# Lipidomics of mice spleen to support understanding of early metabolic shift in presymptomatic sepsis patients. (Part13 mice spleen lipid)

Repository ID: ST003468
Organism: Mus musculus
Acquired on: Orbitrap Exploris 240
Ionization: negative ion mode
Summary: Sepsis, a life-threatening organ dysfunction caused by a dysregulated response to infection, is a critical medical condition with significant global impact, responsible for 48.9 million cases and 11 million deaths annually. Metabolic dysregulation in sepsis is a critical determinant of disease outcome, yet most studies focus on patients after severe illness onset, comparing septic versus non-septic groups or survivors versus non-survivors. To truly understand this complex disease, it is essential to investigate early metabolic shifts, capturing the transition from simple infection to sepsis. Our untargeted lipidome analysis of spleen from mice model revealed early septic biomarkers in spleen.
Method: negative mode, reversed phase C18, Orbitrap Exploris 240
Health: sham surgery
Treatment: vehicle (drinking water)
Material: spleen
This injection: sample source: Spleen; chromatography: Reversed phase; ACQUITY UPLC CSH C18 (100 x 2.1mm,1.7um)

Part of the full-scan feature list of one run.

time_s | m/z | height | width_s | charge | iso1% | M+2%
85 | 487.112 | 2.4e5 | 3 | - | - | -
85 | 658.019 | 2.4e5 | 4 | - | - | -
85 | 620.093 | 2.1e5 | 6 | - | - | -
85 | 590.041 | 2.1e5 | 4 | - | - | -
85 | 1440.271 | 2.0e5 | 2 | - | - | -
85 | 572.384 | 2.0e5 | 5 | - | - | -
85 | 507.121 | 1.9e5 | 3 | - | - | -
85 | 635.001 | 1.9e5 | 4 | 1 | 45 | 43
85 | 703.348 | 1.8e5 | 4 | - | - | -
85 | 650.045 | 1.5e5 | 4 | - | - | -
85 | 607.007 | 1.4e5 | 3 | - | - | -
85 | 629.988 | 1.3e5 | 5 | - | - | -
85 | 561.041 | 1.1e5 | 3 | - | - | -
85 | 631.984 | 1.0e5 | 7 | - | - | -
86 | 224.027 | 6.0e5 | 3 | - | - | -
86 | 497.092 | 5.4e5 | 3 | 1 | 47 | 47
86 | 225.025 | 5.3e5 | 3 | - | - | -
86 | 241.056 | 4.9e5 | 3 | - | - | -
86 | 463.095 | 4.8e5 | 3 | 1 | 36 | 25
86 | 240.059 | 4.1e5 | 4 | - | - | -
86 | 549.091 | 3.9e5 | 5 | - | - | -
86 | 604.043 | 3.0e5 | 5 | 1 | 42 | -
86 | 509.100 | 2.7e5 | 3 | - | - | -
86 | 609.987 | 2.6e5 | 7 | - | - | -
86 | 974.155 | 2.4e5 | 4 | 1 | 94 | -
86 | 632.999 | 1.8e5 | 5 | - | - | -
86 | 733.046 | 1.6e5 | 4 | - | - | -
86 | 1020.160 | 1.1e5 | 3 | - | - | -
86 | 619.017 | 3.8e5 | 7 | 1 | 57 | -
86 | 663.997 | 2.0e5 | 7 | - | - | -
86 | 688.039 | 1.9e5 | 5 | 1 | 45 | -
86 | 544.038 | 1.3e5 | 6 | - | - | -
86 | 630.993 | 1.1e5 | 5 | - | - | -
87 | 556.304 | 6.0e5 | 3 | 1 | 21 | -
87 | 621.957 | 5.9e5 | 6 | 1 | 39 | 99
87 | 610.985 | 4.1e5 | 6 | 1 | 36 | -
87 | 1037.134 | 1.1e5 | 4 | - | - | -
88 | 608.987 | 5.3e5 | 7 | - | - | -
88 | 625.952 | 2.9e5 | 6 | - | - | -
88 | 485.338 | 6.4e5 | 4 | 1 | 26 | -
88 | 234.761 | 1.3e5 | 4 | - | - | -
88 | 231.932 | 1.1e5 | 16 | - | - | -
89 | 678.978 | 6.0e5 | 3 | 1 | 23 | -
89 | 355.028 | 1.2e5 | 30 | 1 | 35 | -
90 | 478.294 | 4.4e5 | 4 | - | - | -
90 | 677.981 | 1.4e5 | 3 | - | - | -
90 | 299.002 | 2.6e5 | 33 | - | - | -
90 | 447.064 | 2.3e5 | 4 | 1 | 33 | 26
90 | 417.207 | 2.0e5 | 3 | 1 | 21 | -
90 | 225.008 | 2.0e5 | 3 | - | - | -
90 | 489.210 | 1.1e5 | 3 | - | - | -
91 | 563.033 | 8.1e5 | 5 | 1 | 42 | 25
91 | 462.080 | 6.5e5 | 4 | 1 | 22 | 99
91 | 581.957 | 5.1e5 | 4 | 1 | 42 | 63
91 | 591.987 | 2.9e5 | 3 | 1 | 40 | 30
91 | 466.074 | 2.0e5 | 4 | 1 | 24 | -
91 | 592.362 | 1.2e5 | 5 | 1 | 34 | -
91 | 502.137 | 1.2e5 | 30 | - | - | -
92 | 571.929 | 1.5e5 | 6 | 1 | 44 | 87
92 | 637.052 | 1.4e5 | 4 | 1 | 54 | 26
92 | 609.059 | 1.6e5 | 3 | 1 | 42 | -
92 | 627.981 | 1.0e5 | 3 | 1 | 36 | 77
93 | 228.960 | 1.1e5 | 32 | - | - | -
94 | 655.062 | 2.8e5 | 4 | 1 | 46 | 36
94 | 673.987 | 1.3e5 | 4 | 1 | 55 | 67
94 | 663.958 | 1.1e5 | 5 | 1 | 57 | 99
97 | 436.283 | 5.8e5 | 4 | 1 | 23 | -
99 | 219.175 | 3.2e5 | 5 | 1 | 16 | -
100 | 683.057 | 4.4e5 | 3 | 1 | 47 | 38
100 | 567.088 | 2.6e5 | 3 | 1 | 42 | 27
100 | 693.950 | 2.1e5 | 3 | 1 | 43 | 36
100 | 701.982 | 1.1e5 | 3 | 1 | 62 | 69
101 | 691.953 | 1.9e5 | 4 | 1 | 55 | -
102 | 462.299 | 2.4e5 | 5 | 1 | 30 | -
103 | 215.868 | 2.5e5 | 32 | - | - | -
103 | 637.053 | 1.3e5 | 7 | 1 | 48 | 32
103 | 303.939 | 1.0e5 | 32 | - | - | -
104 | 533.041 | 1.0e5 | 4 | 1 | 37 | -
107 | 606.038 | 1.5e5 | 9 | 1 | 43 | -
107 | 209.834 | 1.3e5 | 31 | - | - | -
107 | 207.837 | 3.6e5 | 31 | - | - | -
107 | 596.009 | 3.3e5 | 10 | 1 | 57 | 65
108 | 502.027 | 7.1e5 | 4 | 1 | 36 | 19
108 | 481.969 | 6.9e5 | 4 | 1 | 32 | 87
108 | 219.845 | 6.3e5 | 31 | - | - | -
108 | 445.078 | 4.4e5 | 4 | 1 | 32 | 18
108 | 205.840 | 3.4e5 | 28 | - | - | -
108 | 440.027 | 2.4e5 | 3 | 1 | 30 | 20
108 | 541.980 | 2.4e5 | 4 | 1 | 37 | 46
108 | 485.963 | 1.8e5 | 4 | 1 | 25 | -
108 | 506.050 | 1.6e5 | 4 | 1 | 33 | 45
108 | 523.056 | 1.4e5 | 4 | 1 | 35 | -
108 | 516.079 | 1.3e5 | 4 | - | - | -
108 | 473.938 | 1.3e5 | 4 | 1 | 33 | 39
108 | 552.009 | 1.2e5 | 4 | 1 | 36 | -
109 | 563.069 | 3.7e5 | 4 | 1 | 46 | 28
109 | 607.077 | 3.5e5 | 5 | 1 | 54 | 32
109 | 626.002 | 2.8e5 | 5 | 1 | 53 | 76
109 | 581.994 | 2.4e5 | 4 | 1 | 44 | 54
109 | 636.031 | 1.2e5 | 9 | 1 | 46 | 37
109 | 573.963 | 1.0e5 | 4 | - | - | -
110 | 257.819 | 2.0e5 | 29 | - | - | -
113 | 655.976 | 1.6e5 | 8 | 1 | 46 | -
114 | 698.319 | 1.9e5 | 4 | 1 | 31 | -
115 | 221.842 | 4.2e5 | 31 | - | - | -
115 | 636.349 | 1.8e5 | 5 | 1 | 39 | -
115 | 217.866 | 1.7e5 | 31 | - | - | -
115 | 229.874 | 1.5e5 | 33 | - | - | -
115 | 239.949 | 1.2e5 | 31 | - | - | -
116 | 255.822 | 1.7e5 | 31 | - | - | -
116 | 261.892 | 1.3e5 | 29 | - | - | -
116 | 229.920 | 1.2e5 | 31 | - | - | -
118 | 577.085 | 5.8e5 | 7 | - | - | -
118 | 596.010 | 4.1e5 | 6 | 1 | 54 | 55
118 | 637.053 | 2.5e5 | 5 | 1 | 59 | 54
118 | 585.981 | 2.3e5 | 5 | - | - | -
118 | 579.084 | 2.1e5 | 6 | - | - | -
118 | 606.038 | 1.4e5 | 5 | 1 | 41 | -
118 | 647.945 | 1.0e5 | 3 | - | - | -
119 | 683.005 | 7.0e5 | 7 | 1 | 47 | 77
119 | 658.004 | 4.5e5 | 7 | 1 | 51 | -
119 | 693.035 | 4.3e5 | 7 | 1 | 59 | 36
119 | 667.116 | 4.2e5 | 6 | 1 | 49 | -
119 | 694.111 | 1.4e5 | 7 | - | - | -
120 | 203.087 | 8.4e5 | 5 | - | - | -
120 | 668.033 | 5.1e5 | 7 | 1 | 56 | -
120 | 203.074 | 3.8e5 | 5 | - | - | -
120 | 371.065 | 3.1e5 | 3 | - | - | -
120 | 1122.192 | 2.3e5 | 4 | 1 | 109 | -
120 | 594.378 | 1.9e5 | 4 | - | - | -
120 | 1185.171 | 1.9e5 | 3 | 1 | 94 | -
120 | 718.982 | 1.7e5 | 4 | - | - | -
120 | 1159.170 | 1.6e5 | 4 | - | - | -
120 | 743.134 | 1.4e5 | 7 | - | - | -
120 | 720.977 | 1.2e5 | 5 | - | - | -
120 | 665.155 | 1.2e5 | 6 | - | - | -
120 | 677.024 | 1.1e5 | 6 | - | - | -
120 | 701.086 | 8.3e5 | 5 | 1 | 58 | 38
120 | 695.109 | 5.9e5 | 5 | 1 | 52 | 28
120 | 561.132 | 5.4e5 | 4 | 1 | 56 | 38
120 | 607.137 | 4.5e5 | 4 | 1 | 63 | 52
120 | 719.091 | 4.3e5 | 7 | 1 | 54 | 50
120 | 664.062 | 4.1e5 | 3 | 1 | 67 | 40
120 | 738.015 | 2.6e5 | 7 | - | - | -
120 | 201.071 | 2.3e5 | 5 | - | - | -
120 | 704.007 | 2.0e5 | 5 | 1 | 57 | 74
120 | 697.018 | 2.0e5 | 3 | - | - | -
120 | 615.119 | 1.9e5 | 4 | 1 | 60 | 65
120 | 1183.170 | 1.9e5 | 4 | - | - | -
120 | 740.014 | 1.8e5 | 7 | - | - | -
120 | 635.059 | 1.7e5 | 5 | - | - | -
120 | 606.140 | 1.7e5 | 3 | - | - | -
120 | 625.031 | 1.6e5 | 4 | - | - | -
120 | 762.057 | 1.5e5 | 7 | - | - | -
120 | 679.025 | 1.4e5 | 6 | - | - | -
120 | 744.135 | 1.1e5 | 7 | - | - | -
120 | 619.058 | 1.1e5 | 5 | - | - | -
120 | 255.770 | 1.0e5 | 10 | - | - | -
121 | 225.025 | 8.0e5 | 5 | - | - | -
121 | 730.039 | 5.8e5 | 5 | 1 | 54 | 37
121 | 625.105 | 5.1e5 | 5 | 1 | 59 | 27
121 | 623.109 | 4.2e5 | 5 | 1 | 58 | -
121 | 678.062 | 2.5e5 | 6 | - | - | -
121 | 669.113 | 2.4e5 | 4 | - | - | -
121 | 748.044 | 2.0e5 | 7 | - | - | -
121 | 681.023 | 1.9e5 | 5 | - | - | -
121 | 298.047 | 1.8e5 | 5 | - | - | -
121 | 618.058 | 1.5e5 | 4 | - | - | -
122 | 678.025 | 1.7e5 | 4 | - | - | -
122 | 610.267 | 1.6e5 | 4 | - | - | -
122 | 710.020 | 1.4e5 | 5 | - | - | -
122 | 327.233 | 3.9e5 | 4 | 1 | 24 | -
122 | 676.023 | 2.4e5 | 5 | - | - | -
122 | 709.019 | 1.8e5 | 7 | - | - | -
122 | 707.018 | 1.7e5 | 6 | - | - | -
123 | 889.369 | 4.9e5 | 3 | 1 | 67 | 40
123 | 523.062 | 2.8e5 | 3 | 1 | 44 | -
123 | 638.833 | 1.3e5 | 4 | - | - | -
123 | 873.398 | 1.1e5 | 3 | - | - | -
124 | 464.163 | 4.2e5 | 4 | 1 | 21 | -
124 | 445.239 | 3.6e5 | 4 | - | - | -
124 | 474.192 | 2.4e5 | 3 | - | - | -
124 | 417.244 | 1.4e5 | 3 | - | - | -
124 | 712.027 | 1.5e5 | 3 | - | - | -
125 | 210.950 | 7.0e5 | 7 | - | - | -
125 | 341.049 | 2.6e5 | 6 | - | - | -
126 | 229.874 | 1.2e5 | 5 | - | - | -
126 | 683.079 | 1.1e5 | 2 | - | - | -
126 | 219.845 | 5.2e5 | 5 | - | - | -
126 | 577.085 | 3.2e5 | 4 | 1 | 42 | 31
126 | 207.837 | 2.5e5 | 6 | - | - | -
126 | 205.840 | 2.5e5 | 5 | - | - | -
126 | 596.010 | 1.8e5 | 4 | 1 | 47 | 71
126 | 257.819 | 1.3e5 | 5 | - | - | -
126 | 204.974 | 1.1e5 | 5 | - | - | -
126 | 585.981 | 1.1e5 | 4 | - | - | -
127 | 221.842 | 3.6e5 | 5 | - | - | -
127 | 299.002 | 2.5e5 | 7 | - | - | -
127 | 215.868 | 2.3e5 | 6 | - | - | -
127 | 217.866 | 1.4e5 | 5 | - | - | -
